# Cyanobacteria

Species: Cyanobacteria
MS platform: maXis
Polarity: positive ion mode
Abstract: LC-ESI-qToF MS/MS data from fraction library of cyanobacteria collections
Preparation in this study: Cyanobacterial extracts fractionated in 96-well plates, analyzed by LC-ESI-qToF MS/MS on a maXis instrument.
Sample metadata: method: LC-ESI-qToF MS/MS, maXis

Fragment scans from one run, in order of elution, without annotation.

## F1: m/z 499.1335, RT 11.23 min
226.9507 100
455.3144 31
158.9627 20
362.9301 13
223.0996 12
189.0174 11
349.3486 11
458.9451 11
294.9395 10
109.1027 9

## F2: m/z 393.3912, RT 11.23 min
329.1198 100
379.3162 81
226.9533 79
391.1989 78
191.0799 71
391.3159 67
391.2540 66
243.9383 64

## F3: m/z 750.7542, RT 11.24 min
709.3787 100
711.3813 66
710.3855 39
712.3809 15
226.9505 14
695.3494 8
706.5125 7
713.3843 6
417.2575 6
693.3467 6

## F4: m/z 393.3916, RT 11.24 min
391.1934 100
226.9482 98
336.2249 56
276.7790 50
158.9685 49
347.2472 49
391.8054 49
195.1163 47
262.1555 47
149.0232 44

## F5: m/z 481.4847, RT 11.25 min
441.2964 100
442.3066 22
443.2970 11
342.2786 10
141.1340 10
171.0103 10
279.1074 9
412.3208 9
136.1213 8
289.1713 8

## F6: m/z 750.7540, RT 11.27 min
709.3800 100
711.3786 61
710.3849 45
712.3858 12
705.5185 10
693.3559 8
653.3197 5
709.3069 5
329.2192 4
226.9489 4

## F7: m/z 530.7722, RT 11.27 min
226.9505 100
527.3997 58
181.0583 45
463.1868 44
258.9630 43
200.9506 42
188.1183 38
238.1312 38
267.1720 38
216.1616 37

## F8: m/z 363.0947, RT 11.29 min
226.9510 100
158.9639 40
361.1465 16
361.2432 11
360.3554 10
360.1760 9
173.0768 9
158.9948 8
294.9782 8
295.1798 8

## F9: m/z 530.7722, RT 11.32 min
289.1762 100
360.2581 51
226.9485 42
290.1763 22
135.1064 19
361.7694 17
177.0966 17
528.5410 16
527.8636 16
256.9660 16

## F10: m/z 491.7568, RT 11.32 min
489.3800 100
242.2794 67
270.3168 67
216.9406 55
423.0508 53
453.2896 53
367.1248 49
453.3320 49
279.1605 48
279.7491 47

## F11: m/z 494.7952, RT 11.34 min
226.9512 100
455.3131 36
158.9622 33
492.5335 33
270.3183 26
491.5263 22
455.3971 20
147.0660 19
211.1135 17
430.9095 14

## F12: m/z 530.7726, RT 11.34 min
226.9507 100
289.1783 37
158.9641 31
455.7581 25
125.0960 23
144.0775 22
364.3205 21
373.2108 20
363.1580 19
430.9026 18

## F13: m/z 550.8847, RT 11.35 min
508.5447 100
509.5452 50
481.2648 37
484.3468 30
265.9637 28
464.5453 26
243.9402 24
282.3164 24
232.1215 23
319.8805 22

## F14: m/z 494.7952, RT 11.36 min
226.9516 100
242.2828 42
455.3095 40
362.9227 22
436.4953 15
270.3184 14
158.9619 14
492.5227 13
453.3706 12
491.5301 12

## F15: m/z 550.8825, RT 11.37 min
508.5426 100
481.2664 72
509.5458 57
465.5243 49
276.1506 36
482.2558 36
396.9062 32
298.3234 31
226.9645 29
359.2692 29

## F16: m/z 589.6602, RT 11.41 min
389.2098 100
390.2099 27
474.2732 26
151.0718 14
475.2766 12
167.1043 8
407.2209 7
587.5410 4
320.8594 4

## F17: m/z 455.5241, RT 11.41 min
453.5211 100
452.5136 66
453.2652 43
170.9995 36
184.8885 35
236.9934 34
320.8593 34
453.7947 34
372.2271 32
414.1844 31

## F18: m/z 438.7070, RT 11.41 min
371.1588 100
226.9609 64
149.0340 59
301.2713 59
373.1489 57
150.1265 55
197.0773 54
232.9799 50
356.6708 50
376.3378 50

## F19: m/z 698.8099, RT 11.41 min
226.9517 100
430.9130 50
311.2900 46
566.8837 33
498.9046 29
696.6547 23
158.9675 23
357.1444 21
362.9264 18
696.4704 17

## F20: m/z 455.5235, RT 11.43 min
453.5277 100
452.5206 93
413.2732 57
451.4064 48
435.3994 44
179.0748 43
438.3144 43
411.2626 42
315.1618 39
139.0381 38

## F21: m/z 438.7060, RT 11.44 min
368.9834 100
184.2041 95
186.8898 95
165.0120 84
172.1166 84
130.1529 82
287.1413 82
190.0060 80
396.4182 73
436.2010 73

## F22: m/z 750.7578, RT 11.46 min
709.3822 100
711.3823 54
710.3858 53
712.3837 19
713.3865 5

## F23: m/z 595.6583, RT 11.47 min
158.9626 100
226.9507 97
388.8525 97
593.3705 70
556.4477 67
325.0602 66
553.4498 59
461.0476 58
243.9423 56
286.1706 51

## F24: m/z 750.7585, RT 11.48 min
709.3803 100
711.3794 43
710.3835 38
712.3831 16

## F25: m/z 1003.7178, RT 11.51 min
226.9516 100
495.5720 67
494.5679 54
265.9661 49
362.9273 48
446.1222 43
702.8816 39
356.0711 34
158.9659 32
430.9205 31

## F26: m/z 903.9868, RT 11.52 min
226.9503 100
362.9251 24
441.2951 24
702.8674 18
489.3099 16
498.9065 15
566.8961 15
325.1696 12
480.2337 12
577.2593 12

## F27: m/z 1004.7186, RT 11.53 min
226.9490 100
494.5578 94
430.9145 68
634.8773 67
270.9786 65
362.9304 54
515.9135 53
643.0845 49
341.2680 45
941.8312 44

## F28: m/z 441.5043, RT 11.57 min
439.4982 100
438.5020 99
371.1594 33
439.1393 25
439.2396 23
372.1637 23
315.0714 21
303.2100 19
399.2368 19
287.1461 18

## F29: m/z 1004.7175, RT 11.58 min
226.9496 100
494.5623 60
243.9380 57
362.9243 55
294.9377 51
634.8743 47
396.9543 37
357.0713 36
495.5688 36
411.1266 35

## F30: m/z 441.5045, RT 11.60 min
438.5017 100
439.5031 74
315.1550 43
399.2498 42
214.2513 28
372.1678 26
371.1589 25
425.2928 24
439.7785 22
359.0169 21

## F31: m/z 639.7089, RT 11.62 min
226.9496 100
283.2625 87
261.1335 60
481.2593 59
158.9619 57
296.9430 51
363.1758 51
232.9787 51
569.3140 49
311.2885 48

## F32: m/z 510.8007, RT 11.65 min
508.5458 100
441.2950 16
282.3099 10
508.3116 7
254.2850 6
471.1086 6
507.8113 6
158.9656 5
285.2958 5
507.3232 5

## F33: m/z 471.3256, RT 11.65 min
469.3295 100
265.9633 77
469.3750 58
172.1163 33
191.0666 33
469.2789 32
116.0494 30
173.1152 22
175.1051 22
196.7777 21

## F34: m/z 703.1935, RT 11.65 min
430.9141 100
226.9515 82
158.9650 45
362.9283 41
498.8971 26
566.8876 20
294.9350 15
243.9368 14
97.0817 12
701.5737 12

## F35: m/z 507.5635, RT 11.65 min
505.3181 100
226.9472 87
282.3124 83
469.3245 61
371.1724 60
289.6941 53
268.2969 52
492.5514 52
254.2919 43
349.1086 43

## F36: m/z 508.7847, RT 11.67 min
441.2951 100
442.3024 69
284.2922 66
256.2667 52
226.9531 48
506.5458 38
469.3286 36
371.1574 36
507.2048 35
254.2825 34

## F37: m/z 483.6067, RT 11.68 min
205.0833 100
481.2656 75
441.2969 42
442.3022 29
221.1613 10
480.5518 10
475.3022 10
331.1885 9
315.1559 8
443.2022 8

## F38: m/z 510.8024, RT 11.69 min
508.5438 100
508.3248 22
256.2599 19
441.2946 16
509.2786 15
285.3036 14
254.2834 14
471.1158 14
493.5537 13
469.3253 13

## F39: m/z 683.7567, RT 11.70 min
429.0936 100
355.0713 87
359.0294 87
225.0395 64
205.0849 60
341.0160 53
221.0822 52
223.0889 49
418.9930 49
226.9518 45

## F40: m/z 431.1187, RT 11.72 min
226.9514 100
158.9646 23
311.2907 22
429.3185 21
415.2539 15
428.3024 12
294.9615 10
179.0701 10
429.2062 9
158.9862 9

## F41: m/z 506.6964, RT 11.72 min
441.2994 100
184.1048 64
504.5101 64
256.2670 52
183.1035 47
165.0888 47
232.1341 40
254.2815 40
130.1628 39
119.0849 36

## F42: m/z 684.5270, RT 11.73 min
429.0921 100
355.0674 46
221.0849 41
149.0485 37
341.0194 36
431.0781 30
226.9511 28
285.0114 27
147.0658 26
430.0936 24

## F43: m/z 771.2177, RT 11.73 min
226.9516 100
430.9171 34
498.9052 33
566.8871 31
158.9642 20
362.9251 18
634.8738 16
769.6885 15
567.8976 14
679.4850 13

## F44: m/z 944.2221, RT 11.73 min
483.3816 100
205.0829 73
484.3849 18
206.0884 15
611.2394 12
226.9472 11
294.9375 10
265.9610 10
362.9279 8
485.3865 8

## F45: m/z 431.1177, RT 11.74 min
226.9513 100
158.9630 38
429.3178 12
294.9409 10
160.9670 8
183.1105 7
362.9477 7
289.8591 7
428.2523 7
135.1190 6

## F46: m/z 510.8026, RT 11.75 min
508.5457 100
256.2610 35
469.3339 22
441.2990 19
254.2821 17
165.0873 17
507.3155 16
509.2599 15
507.8040 14
129.9861 13

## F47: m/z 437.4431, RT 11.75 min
435.2375 100
188.9883 98
226.9598 98
185.8874 92
426.2530 82
435.3084 82
230.9842 80
215.2131 78
242.2796 77
369.2453 77

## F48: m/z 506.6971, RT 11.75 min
441.3042 100
256.2644 75
437.2383 74
442.3147 71
504.5252 64
284.2919 58
492.5492 55
286.3033 47
421.2442 46
504.0739 46

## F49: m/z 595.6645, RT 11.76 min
492.5481 100
226.9523 85
265.9679 79
458.9366 65
593.5961 63
514.2330 56
389.8743 54
216.0925 52
283.2967 52
276.2205 51

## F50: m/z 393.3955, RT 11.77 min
391.1951 100
226.9553 81
172.1136 72
167.0383 51
323.1346 51
100.1078 50
327.1274 49
265.1379 46
206.0918 45
391.1599 42

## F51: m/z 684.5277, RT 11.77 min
429.0908 100
341.0196 78
359.0319 73
355.0689 68
430.0967 63
285.0070 56
221.0810 49
226.9501 49
281.0552 45
356.0663 42

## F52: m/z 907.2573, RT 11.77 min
226.9510 100
362.9241 49
903.5677 28
430.9098 24
770.8480 22
839.4934 19
904.5669 19
634.8829 18
498.9003 17
566.9030 17

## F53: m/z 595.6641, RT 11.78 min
226.9497 100
353.2070 97
593.6398 97
282.3152 89
593.3773 83
592.6549 80
240.2616 74
525.3168 72
392.9484 66
477.9512 66

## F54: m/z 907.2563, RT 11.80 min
226.9508 100
362.9240 61
498.9042 33
634.8749 30
494.5620 25
702.8692 22
903.5604 21
905.5757 20
430.9120 19
265.9602 17

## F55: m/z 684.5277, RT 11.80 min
221.0842 100
429.0880 71
355.0688 56
585.4191 50
303.1850 49
341.0170 49
239.0907 47
283.0571 43
361.0276 43
356.0679 41

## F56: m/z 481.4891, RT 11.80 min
441.2991 100
442.3031 41
205.0859 23
479.2784 20
315.1554 19
280.9990 18
478.3120 16
181.1557 15
345.9066 15
226.9543 15

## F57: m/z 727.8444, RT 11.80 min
685.4344 100
686.4428 41
329.1986 31
193.0909 25
373.2688 25
675.9023 25
725.4800 25
347.1769 24
614.4247 24
275.1996 24

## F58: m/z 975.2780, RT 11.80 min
226.9516 100
430.9115 28
362.9260 20
702.8710 16
618.2077 15
770.8410 15
617.2273 13
839.8422 13
294.9572 13
839.2542 12

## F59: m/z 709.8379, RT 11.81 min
329.2061 100
303.1949 80
305.1737 65
289.1742 56
249.1466 48
373.2406 46
374.2420 43
158.9638 37
375.2459 37
358.2441 35

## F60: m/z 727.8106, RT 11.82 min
685.4426 100
686.4306 83
136.1128 69
344.2278 64
263.1585 59
362.9196 54
725.5253 50
385.9434 44
329.2497 40
687.4408 40

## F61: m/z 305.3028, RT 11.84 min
303.1928 100
136.1384 38
145.1264 29
222.9813 26
264.1797 24
261.1519 24
262.1818 24
207.1670 22
223.0288 22
303.1421 21

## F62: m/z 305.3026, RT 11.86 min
303.1954 100
303.1423 42
305.3018 35
212.2426 28
288.1715 22
231.1688 22
183.1268 21
91.0484 20
303.1076 20
292.1366 20

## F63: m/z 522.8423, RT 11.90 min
520.3327 100
520.5562 91
480.5114 74
184.8909 67
441.2938 48
519.5554 47
521.3021 45
475.4752 39
457.3687 38
455.3156 37

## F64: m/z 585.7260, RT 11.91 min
307.1534 100
226.9498 57
582.6159 40
158.9627 34
379.9110 29
308.1530 24
582.9135 19
311.9264 19
583.6255 18
315.1996 17

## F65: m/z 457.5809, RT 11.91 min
455.3161 100
393.2006 22
245.1026 17
454.5127 15
455.4679 15
455.1976 14
285.0153 13
252.8849 12
418.4027 11
286.0306 10

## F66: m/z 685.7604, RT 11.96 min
683.4324 100
150.1300 20
290.1898 15
362.9272 13
329.2016 12
447.8949 11
226.9518 11
683.3338 11
430.9106 10
311.2913 10

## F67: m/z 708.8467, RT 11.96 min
495.2667 100
663.4518 53
551.3276 38
496.2696 27
552.3343 24
226.9500 19
439.2061 16
664.4536 16
608.3948 11
497.2747 11

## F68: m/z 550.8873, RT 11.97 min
299.3550 100
425.1808 94
417.2270 92
156.0748 88
232.9899 88
486.9216 83
241.2676 81
174.9384 78
150.1236 77
197.0727 75

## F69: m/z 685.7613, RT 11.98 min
683.4313 100

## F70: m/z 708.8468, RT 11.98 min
495.2651 100
663.4537 85
551.3274 37
439.2032 33
496.2675 32
552.3300 28
664.4559 24
607.3915 11
497.2699 8
608.3925 7

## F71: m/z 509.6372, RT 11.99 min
231.0987 100
507.3268 55
254.2837 28
473.1032 25
507.8003 24
256.2613 23
471.1019 19
492.5447 18
507.5592 16
311.2047 14

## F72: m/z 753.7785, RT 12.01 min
685.4354 100
686.4413 55
226.9471 27
712.4000 16
243.9360 15
227.9561 13
687.4453 12
360.2681 9
94.0641 9
751.4755 9

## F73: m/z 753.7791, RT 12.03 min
685.4352 100
686.4382 53
751.4816 12
687.4406 10
94.0640 10
226.9524 8
726.4507 8
751.6584 7
95.0639 7
272.2008 7

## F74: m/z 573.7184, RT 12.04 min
329.2072 100
289.1754 64
330.2090 32
527.4430 23
248.1730 21
290.1844 18
301.2272 15
287.1978 14
359.2542 12
315.2469 12

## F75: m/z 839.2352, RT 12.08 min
226.9518 100
173.0789 88
566.8851 39
837.5940 20
362.9211 19
702.8669 18
634.8773 17
770.8575 15
771.4822 14
158.9597 12

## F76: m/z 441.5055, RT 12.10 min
439.2754 100
315.1556 92
439.2417 91
226.9502 62
439.1441 54
438.2357 53
438.5051 46
214.1288 42
439.5089 39
307.1438 38

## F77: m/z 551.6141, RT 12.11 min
254.2790 100
265.9593 89
298.3427 80
166.0832 79
144.0787 72
391.2426 67
418.9933 66
549.3547 66
198.0210 64
214.9593 63

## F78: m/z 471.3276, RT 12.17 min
172.1138 100
469.2834 88
469.3272 83
265.9597 60
195.0974 51
469.3885 35
129.9904 30
471.3290 29
270.0158 21
155.1045 20

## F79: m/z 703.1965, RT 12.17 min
430.9140 100
226.9504 91
362.9259 36
158.9634 30
294.9379 23
663.4448 21
566.8923 16
498.9027 14
618.4302 12
700.1094 11

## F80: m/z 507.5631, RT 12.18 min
505.2621 100
282.3129 98
504.2653 94
505.3143 92
438.2414 91
464.5245 91
504.7971 91
304.9818 88
505.8309 85
271.1678 82

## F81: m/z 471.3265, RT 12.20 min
265.9604 100
469.2841 59
116.0479 48
469.3250 44
172.1166 41
468.5422 41
282.1143 31
195.1017 30
435.2339 27
268.0301 27

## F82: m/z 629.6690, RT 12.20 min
627.4908 100
627.3672 55
226.9468 47
626.3551 47
135.0072 44
626.4875 38
167.0821 37
214.1376 35
357.1380 34
628.0968 33

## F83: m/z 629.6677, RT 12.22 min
627.4902 100
226.9513 89
362.9254 63
626.4756 48
627.3872 39
627.5761 35
463.3086 32
227.9501 32
598.3953 29
430.9138 29

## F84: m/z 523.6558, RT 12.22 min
246.1147 100
245.1153 99
521.3128 52
270.3016 46
226.9510 42
436.9676 42
199.0700 42
523.6616 39
388.8509 38
122.0961 38

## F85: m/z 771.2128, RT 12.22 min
226.9500 100
430.9131 42
362.9242 37
634.8713 36
498.9060 33
158.9647 19
566.8864 19
767.5023 17
567.8867 13
769.4782 13

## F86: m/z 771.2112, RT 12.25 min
226.9520 100
430.9140 31
498.9034 30
566.8939 24
362.9262 21
634.8725 19
769.5669 15
634.4428 13
767.6944 13
469.9276 13

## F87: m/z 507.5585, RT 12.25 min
437.2385 100
442.2961 90
459.2158 68
438.2335 54
459.2755 54
441.3041 52
276.1523 51
289.1631 51
382.1989 50
216.9203 46

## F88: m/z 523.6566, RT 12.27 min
245.1152 100
246.1191 14

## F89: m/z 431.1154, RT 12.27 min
226.9509 100
429.3239 15
158.9632 13
294.9435 12
311.2969 10
429.2160 7
227.9539 7
90.9741 6
160.9800 6
362.9302 6

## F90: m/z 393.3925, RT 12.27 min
391.2926 100
391.2508 80
305.1475 65
226.9433 60
375.2343 55
360.2751 53
374.2791 51
312.0008 49
158.0983 47
325.0322 47

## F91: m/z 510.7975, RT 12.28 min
233.1133 100
471.1053 38
226.9465 28
441.3001 28
507.3274 21
129.9906 20
509.2662 18
254.2834 18
243.1241 17
447.2723 17

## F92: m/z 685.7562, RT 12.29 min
683.4322 100
136.1138 20
473.3891 17
329.2184 16
300.9945 15
345.2024 14
355.0735 14
282.8836 14
233.1131 13
275.9312 13

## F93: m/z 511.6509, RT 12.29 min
233.1122 100
442.3098 48
471.1056 43
441.3172 38
226.9514 36
282.3150 34
492.5637 31
234.1161 30
493.5526 29
158.9660 29

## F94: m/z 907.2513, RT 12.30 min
226.9508 100
362.9274 26
158.9605 26
904.5593 21
634.8784 20
430.9138 20
903.5699 20
702.8617 15
770.8458 13
494.5571 12

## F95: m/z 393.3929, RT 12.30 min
226.9508 100
183.0631 42
123.9368 42
391.0992 38
391.2881 37
107.9664 36
325.0578 36
326.9458 36
391.1602 36
149.0215 35

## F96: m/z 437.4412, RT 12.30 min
116.0571 100
233.9922 87
140.1401 82
369.1925 80
435.2283 80
368.0542 79
434.4438 79
300.9669 77
232.9764 74
165.0141 72

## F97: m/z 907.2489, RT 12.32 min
226.9502 100
566.8839 36
903.5635 30
362.9249 29
634.8757 27
158.9628 24
430.9054 21
770.8516 19
771.8610 15
905.6910 14

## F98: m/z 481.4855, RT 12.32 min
441.2964 100
442.3036 62
379.9201 23
414.2045 21
278.0972 21
371.1874 20
158.9627 19
265.1366 19
478.7422 19
479.2591 19

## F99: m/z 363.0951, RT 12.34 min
226.9527 100
158.9636 80
227.9560 8
361.1521 8
102.1052 7
301.2269 6
223.2420 6
361.2327 6
296.8987 5
297.9864 5

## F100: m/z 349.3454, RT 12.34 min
347.1294 100
347.1669 78
283.1001 74
158.1138 71
347.2112 61
309.1652 57
218.1760 48
282.2738 48
103.9834 47
217.0724 46

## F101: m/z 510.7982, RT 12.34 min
282.3080 100
508.3333 89
254.2847 75
507.2938 71
508.5414 68
441.2896 68
255.2880 62
453.7866 62
456.8547 61
111.1256 56

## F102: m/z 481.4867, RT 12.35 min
441.2988 100
442.2999 64
226.2536 57
443.3050 38
413.2656 37
478.3194 29
479.2588 28
266.0969 27
433.3553 27
446.7899 26

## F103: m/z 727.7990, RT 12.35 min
685.4367 100
686.4417 78
226.9488 30
687.4431 25
371.1665 22
289.1746 21
724.4937 18
362.9245 17
663.4238 16
129.9873 13

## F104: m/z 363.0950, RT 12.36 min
226.9515 100
158.9643 48
360.3611 12
361.2061 11
321.2724 9
228.9882 8
347.2274 7
360.2638 6
251.1589 6
361.2690 6

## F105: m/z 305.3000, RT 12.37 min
303.1926 100
91.0527 44
283.0423 33
305.3039 31
218.9136 30
172.0989 26
303.1224 24

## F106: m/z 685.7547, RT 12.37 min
683.4337 100
226.9495 19
158.9653 17
150.1299 15
362.9240 13
683.6035 12
683.9426 12
447.1082 11
441.2839 10
171.1033 9

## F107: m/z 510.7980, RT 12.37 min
441.2988 100
442.3024 66
508.5393 58
509.2883 51
508.3452 49
508.5917 44
445.9898 39
473.1030 37
258.2745 36
471.0970 36

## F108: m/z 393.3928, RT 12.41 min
391.1827 100
142.9329 79
193.0310 78
380.2991 78
179.9002 73
237.1120 73
378.2726 73
226.9484 70
337.2366 70
373.1130 67

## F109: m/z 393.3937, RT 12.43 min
379.2893 100
257.0677 60
391.2074 60
162.1315 58
162.9939 57
206.1876 57
226.9477 56
351.1539 56
133.0995 52
121.0240 51

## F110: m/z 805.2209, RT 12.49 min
226.9490 100
430.9113 27
362.9285 25
803.4820 22
498.8965 14
634.8751 14
265.9619 14
448.0002 12
158.9638 12
673.8936 12
